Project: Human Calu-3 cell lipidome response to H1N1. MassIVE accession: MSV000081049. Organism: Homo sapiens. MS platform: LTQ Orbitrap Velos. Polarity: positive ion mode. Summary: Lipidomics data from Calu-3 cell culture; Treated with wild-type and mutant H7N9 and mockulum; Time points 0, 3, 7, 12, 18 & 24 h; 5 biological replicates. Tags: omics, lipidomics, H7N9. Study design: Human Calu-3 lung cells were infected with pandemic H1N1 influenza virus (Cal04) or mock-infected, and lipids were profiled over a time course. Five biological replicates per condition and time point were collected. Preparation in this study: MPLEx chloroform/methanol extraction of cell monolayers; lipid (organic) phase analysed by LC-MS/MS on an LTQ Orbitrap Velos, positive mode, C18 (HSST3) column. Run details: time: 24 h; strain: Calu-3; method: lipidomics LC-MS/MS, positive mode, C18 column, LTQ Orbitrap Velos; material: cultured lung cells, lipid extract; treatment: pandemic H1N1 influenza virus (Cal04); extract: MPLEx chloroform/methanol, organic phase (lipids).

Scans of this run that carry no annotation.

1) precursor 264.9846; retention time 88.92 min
222.974 1.000, 264.984 0.784, 223.976 0.325, 221.990 0.084, 224.976 0.062, 247.969 0.043, 207.001 0.028, 241.985 0.021

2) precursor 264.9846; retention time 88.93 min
247.136 1.000, 204.994 0.260, 181.029 0.125, 246.182 0.115, 223.138 0.105, 206.985 0.095, 137.110 0.095, 219.189 0.072, 248.120 0.070, 191.152 0.061, 179.155 0.058, 209.054 0.053, 133.102 0.051, 222.130 0.050, 127.146 0.046, 80.985 0.042, 229.140 0.041, 165.111 0.040

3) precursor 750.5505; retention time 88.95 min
184.071 1.000, 400.992 0.227, 185.075 0.204, 398.990 0.103, 399.992 0.092, 387.284 0.074, 186.076 0.065, 316.900 0.039, 361.272 0.025

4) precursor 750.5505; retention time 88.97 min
732.664 1.000, 184.005 0.958, 691.917 0.887, 364.347 0.756, 690.462 0.446, 390.333 0.424, 731.710 0.418, 387.376 0.309, 707.699 0.278, 733.752 0.262, 361.281 0.252, 692.951 0.250, 718.271 0.218, 741.432 0.192, 722.637 0.157, 185.029 0.151, 707.072 0.136, 714.329 0.129

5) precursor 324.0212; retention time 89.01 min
263.979 1.000, 264.964 0.520, 306.237 0.288, 307.189 0.145, 305.185 0.095, 266.158 0.088, 281.194 0.043, 282.109 0.037, 289.229 0.034, 280.143 0.031, 249.164 0.028, 262.164 0.026, 278.228 0.025, 271.207 0.024

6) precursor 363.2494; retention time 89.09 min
247.047 1.000, 345.229 0.468, 302.968 0.356, 99.085 0.239, 305.002 0.205, 265.164 0.153, 148.981 0.141, 346.220 0.080, 195.136 0.079, 327.278 0.064, 321.147 0.049, 303.967 0.045, 317.304 0.042, 177.138 0.042, 275.236 0.038, 307.253 0.036, 281.128 0.030, 322.068 0.026

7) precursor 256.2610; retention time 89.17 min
238.134 1.000, 239.129 0.355, 196.150 0.276, 214.185 0.207, 198.246 0.195, 212.973 0.093, 228.206 0.083, 169.098 0.073, 194.155 0.070, 221.240 0.069, 239.800 0.062, 211.185 0.056, 138.117 0.051, 186.200 0.037, 197.201 0.037, 192.135 0.035, 183.167 0.027, 187.180 0.025

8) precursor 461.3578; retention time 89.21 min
443.382 1.000, 403.227 0.969, 401.182 0.781, 444.394 0.370, 303.258 0.353, 141.073 0.246, 289.147 0.240, 405.297 0.204, 321.218 0.194, 376.166 0.191, 452.799 0.186, 155.116 0.122, 426.403 0.118, 425.324 0.118, 387.155 0.101, 307.274 0.094, 402.266 0.085, 365.240 0.082

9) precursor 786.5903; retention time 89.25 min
184.007 1.000, 768.684 0.126, 726.711 0.087, 728.330 0.083, 769.677 0.075, 650.420 0.068, 742.118 0.050, 684.646 0.047, 534.373 0.047, 764.551 0.043, 525.276 0.042, 670.602 0.041, 395.459 0.041, 701.698 0.037, 688.764 0.036, 494.677 0.034, 528.536 0.033, 724.915 0.033

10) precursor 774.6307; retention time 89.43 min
184.048 1.000, 731.504 0.229, 756.751 0.177, 601.654 0.062, 597.923 0.057, 490.361 0.053, 757.721 0.051, 752.549 0.049, 628.263 0.037, 574.597 0.037, 353.303 0.036, 166.057 0.036, 623.267 0.035, 732.661 0.033, 728.618 0.033, 407.441 0.025, 633.570 0.025, 651.519 0.025

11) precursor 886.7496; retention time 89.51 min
184.005 1.000, 826.718 0.300, 868.608 0.264, 869.763 0.101, 629.622 0.083, 504.463 0.073, 801.590 0.062, 394.481 0.059, 800.765 0.059, 844.669 0.057, 605.781 0.044, 847.028 0.041, 619.318 0.040, 856.672 0.038, 798.716 0.036, 742.047 0.034, 604.505 0.034, 851.942 0.034

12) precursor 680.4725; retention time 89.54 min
662.502 1.000, 663.532 0.997, 624.481 0.439, 622.140 0.293, 620.390 0.227, 621.217 0.195, 584.175 0.178, 636.358 0.162, 592.411 0.156, 637.268 0.145, 596.059 0.140, 603.320 0.133, 617.416 0.129, 550.250 0.129, 612.966 0.126, 661.832 0.104, 658.834 0.093, 619.599 0.092

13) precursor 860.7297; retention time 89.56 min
184.048 1.000, 842.946 0.195, 801.879 0.175, 800.526 0.168, 773.442 0.140, 675.679 0.129, 843.662 0.122, 842.191 0.108, 185.058 0.098, 772.000 0.072, 798.807 0.069, 818.612 0.058, 786.418 0.057, 816.574 0.057, 291.694 0.053, 851.223 0.050, 604.485 0.046, 185.906 0.046

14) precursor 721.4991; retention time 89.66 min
184.023 1.000, 703.450 0.428, 661.510 0.304, 704.515 0.187, 662.995 0.136, 595.399 0.109, 185.036 0.106, 677.341 0.096, 465.396 0.092, 533.522 0.090, 663.895 0.087, 537.605 0.075, 535.406 0.074, 589.647 0.072, 679.095 0.071, 636.398 0.066, 469.376 0.061, 580.547 0.058

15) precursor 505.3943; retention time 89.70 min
487.506 1.000, 445.311 0.372, 488.437 0.354, 496.560 0.246, 469.467 0.245, 447.270 0.148, 446.364 0.100, 449.347 0.097, 429.499 0.076, 420.045 0.070, 393.269 0.069, 179.041 0.066, 464.264 0.059, 448.289 0.058, 463.435 0.057, 351.346 0.057, 221.124 0.057, 329.348 0.055

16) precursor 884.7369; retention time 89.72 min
184.062 1.000, 825.798 0.151, 867.657 0.144, 866.572 0.139, 824.632 0.078, 616.487 0.075, 826.807 0.052, 799.748 0.046, 797.576 0.045, 848.932 0.044, 843.445 0.041, 768.386 0.040, 840.500 0.040, 703.847 0.037, 410.392 0.035, 508.431 0.032, 701.214 0.030, 571.188 0.030

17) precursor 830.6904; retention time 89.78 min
184.022 1.000, 812.677 0.075, 770.647 0.040, 787.503 0.040, 813.689 0.040, 574.703 0.033, 552.836 0.030, 771.483 0.027, 510.679 0.025, 773.509 0.023, 566.560 0.021, 788.630 0.021, 573.562 0.021, 618.423 0.021

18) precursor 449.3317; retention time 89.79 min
431.337 1.000, 389.221 0.438, 391.150 0.245, 432.251 0.152, 406.084 0.140, 405.260 0.127, 413.377 0.122, 417.258 0.110, 390.292 0.102, 364.150 0.094, 290.215 0.090, 309.244 0.083, 179.099 0.076, 351.293 0.074, 440.539 0.064, 393.419 0.063, 386.324 0.062, 307.179 0.059

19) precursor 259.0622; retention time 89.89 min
241.253 1.000, 217.094 0.724, 199.081 0.338, 242.184 0.289, 159.133 0.215, 196.167 0.154, 203.204 0.152, 175.111 0.130, 187.089 0.130, 214.260 0.113, 129.080 0.110, 83.075 0.103, 177.141 0.083, 169.071 0.081, 223.046 0.075, 90.123 0.075, 213.169 0.074, 240.093 0.068

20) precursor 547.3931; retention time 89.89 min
305.134 1.000, 193.011 0.123, 133.085 0.115, 263.015 0.096, 210.182 0.049, 292.231 0.040, 467.219 0.029, 179.024 0.029, 121.062 0.025, 165.088 0.025, 106.888 0.023, 137.999 0.021, 291.228 0.020

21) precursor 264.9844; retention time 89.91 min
222.974 1.000, 264.984 0.779, 223.975 0.385, 224.976 0.088, 221.990 0.087, 247.969 0.042, 207.001 0.026, 241.984 0.021

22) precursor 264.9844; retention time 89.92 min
247.123 1.000, 205.086 0.158, 229.228 0.142, 223.111 0.112, 219.193 0.107, 207.080 0.105, 248.282 0.096, 181.055 0.091, 137.180 0.082, 133.141 0.055, 237.186 0.049, 167.146 0.041, 109.062 0.038, 179.102 0.037, 120.998 0.035, 204.201 0.035, 149.025 0.033, 195.104 0.031

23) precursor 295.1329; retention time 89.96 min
137.999 1.000, 179.025 0.977, 277.203 0.903, 95.084 0.846, 207.096 0.780, 123.079 0.654, 109.100 0.643, 149.132 0.638, 121.100 0.552, 123.115 0.530, 225.042 0.496, 161.999 0.483, 135.078 0.465, 116.966 0.432, 193.030 0.418, 224.974 0.400, 207.971 0.388, 222.977 0.386

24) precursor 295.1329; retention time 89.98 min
277.162 1.000, 237.168 0.440, 235.057 0.218, 249.200 0.149, 278.178 0.135, 259.161 0.114, 263.227 0.093, 267.168 0.078, 221.110 0.074, 149.156 0.064, 179.075 0.058, 253.139 0.056, 157.124 0.056, 231.039 0.046, 207.038 0.044, 195.166 0.043, 139.153 0.040, 154.884 0.039

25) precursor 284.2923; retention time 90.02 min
266.197 1.000, 267.080 0.548, 242.234 0.381, 249.300 0.310, 224.088 0.304, 256.205 0.215, 163.073 0.169, 208.997 0.117, 210.177 0.116, 230.082 0.097, 225.192 0.083, 96.131 0.078, 116.105 0.065, 191.991 0.056, 205.242 0.052, 225.922 0.051, 228.254 0.045, 231.230 0.044

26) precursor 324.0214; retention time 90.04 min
263.937 1.000, 264.958 0.439, 306.194 0.271, 305.310 0.132, 307.184 0.129, 279.029 0.068, 263.245 0.059, 239.073 0.058, 277.260 0.057, 281.979 0.055, 268.318 0.041, 281.067 0.037, 266.007 0.035, 289.117 0.033, 212.174 0.033, 182.173 0.027, 210.021 0.022

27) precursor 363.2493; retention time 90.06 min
247.033 1.000, 345.252 0.391, 302.997 0.303, 265.113 0.192, 148.984 0.178, 305.018 0.178, 346.199 0.097, 195.121 0.083, 317.256 0.067, 327.310 0.059, 321.121 0.043, 251.103 0.042, 307.072 0.042, 283.193 0.038, 299.217 0.037, 306.048 0.032, 319.218 0.030, 277.997 0.027

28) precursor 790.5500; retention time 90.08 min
731.524 1.000, 772.681 0.962, 591.396 0.725, 605.621 0.480, 773.765 0.455, 730.379 0.373, 506.410 0.362, 747.611 0.324, 649.695 0.261, 184.045 0.181, 534.502 0.166, 732.985 0.164, 655.854 0.149, 746.857 0.143, 599.199 0.138, 663.477 0.125, 505.343 0.124, 533.560 0.122

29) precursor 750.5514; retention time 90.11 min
184.071 1.000, 400.992 0.238, 185.075 0.197, 398.990 0.111, 399.992 0.087, 387.285 0.066, 186.075 0.062, 316.900 0.046, 124.998 0.030, 361.271 0.027, 750.555 0.024, 95.084 0.022

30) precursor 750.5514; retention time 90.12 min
732.606 1.000, 184.069 0.985, 390.320 0.940, 692.107 0.776, 364.266 0.762, 733.597 0.497, 707.635 0.456, 665.300 0.444, 690.465 0.429, 718.540 0.334, 361.327 0.287, 714.634 0.236, 741.081 0.233, 609.696 0.230, 715.468 0.217, 693.062 0.201, 387.397 0.187, 706.594 0.179
